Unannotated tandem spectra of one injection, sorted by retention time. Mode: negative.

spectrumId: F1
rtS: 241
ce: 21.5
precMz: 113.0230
mz: [68.9942]
intensity: [10000]

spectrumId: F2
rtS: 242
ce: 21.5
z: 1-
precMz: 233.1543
mz: [80.8856,153.8072,171.9466,183.8406,188.9428,233.1543]
intensity: [250,243,309,229,290,10000]

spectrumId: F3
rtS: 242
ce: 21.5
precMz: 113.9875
mz: [50.0134,68.9942,69.9976,70.8940,97.9297,113.9875]
intensity: [694,10000,8280,3290,2924,2144]

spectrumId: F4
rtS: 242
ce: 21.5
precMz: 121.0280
mz: [66.8955,89.1051,121.0282]
intensity: [470,398,10000]

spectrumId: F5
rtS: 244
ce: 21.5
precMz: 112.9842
mz: [68.9942,112.9842]
intensity: [10000,1055]

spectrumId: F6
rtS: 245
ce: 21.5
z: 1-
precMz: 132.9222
mz: [100.9249,100.9322,115.9193,116.9196,132.9221]
intensity: [111,493,10000,387,2184]

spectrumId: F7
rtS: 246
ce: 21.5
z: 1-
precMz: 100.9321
mz: [99.9243,100.9245,100.9321,100.9596]
intensity: [5522,9404,10000,83]

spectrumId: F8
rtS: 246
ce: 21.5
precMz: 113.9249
mz: [68.9942,69.9976,97.9299,113.9249]
intensity: [2986,2722,1235,10000]

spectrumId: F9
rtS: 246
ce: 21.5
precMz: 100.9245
mz: [99.9243,100.8926,100.9029,100.9245,100.9321]
intensity: [5596,112,74,9673,10000]

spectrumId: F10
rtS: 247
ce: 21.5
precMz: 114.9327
mz: [68.9941,97.9298,99.9243,114.9327]
intensity: [1178,1064,7109,10000]

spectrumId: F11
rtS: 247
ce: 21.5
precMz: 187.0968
mz: [54.0584,97.9299,98.9377,99.9244,113.9248,115.9193,125.0959,142.9280,159.8936,187.0968]
intensity: [566,1848,1825,2244,6265,768,4263,1393,959,10000]

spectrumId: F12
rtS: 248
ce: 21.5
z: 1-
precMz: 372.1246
mz: [99.9243,100.9323,115.9194,144.9224,195.8327,270.8495,324.3015,327.1273]
intensity: [6694,1226,4299,3843,598,521,745,10000]

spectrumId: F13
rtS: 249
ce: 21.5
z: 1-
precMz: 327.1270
mz: [65.0503,98.1360,100.9327,116.9272,190.9251,210.9354,327.1270]
intensity: [323,327,303,1026,296,331,10000]

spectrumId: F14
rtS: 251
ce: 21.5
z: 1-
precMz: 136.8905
mz: [53.0558,55.9916,59.9598,93.0331,93.0449,136.8905]
intensity: [374,312,342,1376,547,10000]

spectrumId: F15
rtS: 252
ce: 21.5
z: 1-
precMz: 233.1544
mz: [68.9567,68.9594,68.9620,68.9670,68.9698,83.0489,165.8787,188.9422,233.1544]
intensity: [350,414,316,290,238,305,238,216,10000]

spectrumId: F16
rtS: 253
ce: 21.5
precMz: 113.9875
mz: [68.9942,69.9975,70.8941,70.8983,97.9299,113.9873]
intensity: [10000,8291,2731,1506,3911,2177]

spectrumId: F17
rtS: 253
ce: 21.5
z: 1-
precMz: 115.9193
mz: [99.9243,115.9193]
intensity: [1074,10000]

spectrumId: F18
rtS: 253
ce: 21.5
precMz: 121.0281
mz: [71.1233,99.4287,106.7443,110.3532,121.0281]
intensity: [1587,506,432,393,10000]

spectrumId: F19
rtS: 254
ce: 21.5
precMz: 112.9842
mz: [68.9942,70.7425,112.9842]
intensity: [10000,115,968]

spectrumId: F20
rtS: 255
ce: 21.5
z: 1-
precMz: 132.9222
mz: [100.9321,115.9193,116.9194,132.9221]
intensity: [504,10000,379,1831]

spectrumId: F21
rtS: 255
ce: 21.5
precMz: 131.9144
mz: [53.0213,99.9243,100.9243,100.9319,115.9193]
intensity: [160,2749,187,566,10000]

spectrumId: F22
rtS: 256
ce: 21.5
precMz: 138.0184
mz: [77.9043,108.0207,138.0185]
intensity: [732,1106,10000]

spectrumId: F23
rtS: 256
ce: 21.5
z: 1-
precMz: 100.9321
mz: [60.9014,100.9321]
intensity: [69,10000]

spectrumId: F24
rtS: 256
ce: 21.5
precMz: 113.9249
mz: [68.9942,69.9975,85.9986,91.1012,97.9300,113.9249]
intensity: [2695,2019,190,189,914,10000]

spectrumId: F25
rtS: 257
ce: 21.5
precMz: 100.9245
mz: [99.9243,100.8914,100.9245,100.9321]
intensity: [5405,76,9858,10000]

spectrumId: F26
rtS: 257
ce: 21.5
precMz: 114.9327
mz: [68.9942,97.9297,99.9242,114.9327]
intensity: [939,657,6094,10000]

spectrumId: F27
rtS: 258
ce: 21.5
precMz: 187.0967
mz: [97.9299,98.9376,99.9243,113.9249,115.9192,125.0957,142.9276,143.8980,159.8924,187.0969]
intensity: [2725,2202,1825,5498,870,4917,1541,932,965,10000]

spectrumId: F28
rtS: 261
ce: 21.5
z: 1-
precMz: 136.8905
mz: [67.0805,81.9728,93.0330,93.0441,136.8906]
intensity: [408,410,1404,543,10000]

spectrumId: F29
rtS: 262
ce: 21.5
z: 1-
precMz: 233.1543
mz: [118.8770,188.9431,209.0237,233.1543]
intensity: [185,318,219,10000]

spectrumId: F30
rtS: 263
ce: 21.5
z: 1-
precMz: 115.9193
mz: [99.9243,115.9193]
intensity: [1010,10000]

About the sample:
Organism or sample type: Solanum lycopersicum
MS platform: Thermo Q Exactive Plus Orbitrap
Study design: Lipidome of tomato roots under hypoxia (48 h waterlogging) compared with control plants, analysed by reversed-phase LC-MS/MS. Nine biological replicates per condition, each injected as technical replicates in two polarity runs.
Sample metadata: method: C30 reversed phase, negative mode; treatment: control (no waterlogging); extract: isopropanol/chloroform/methanol lipid extraction; material: roots; strain: Moneymaker
Project: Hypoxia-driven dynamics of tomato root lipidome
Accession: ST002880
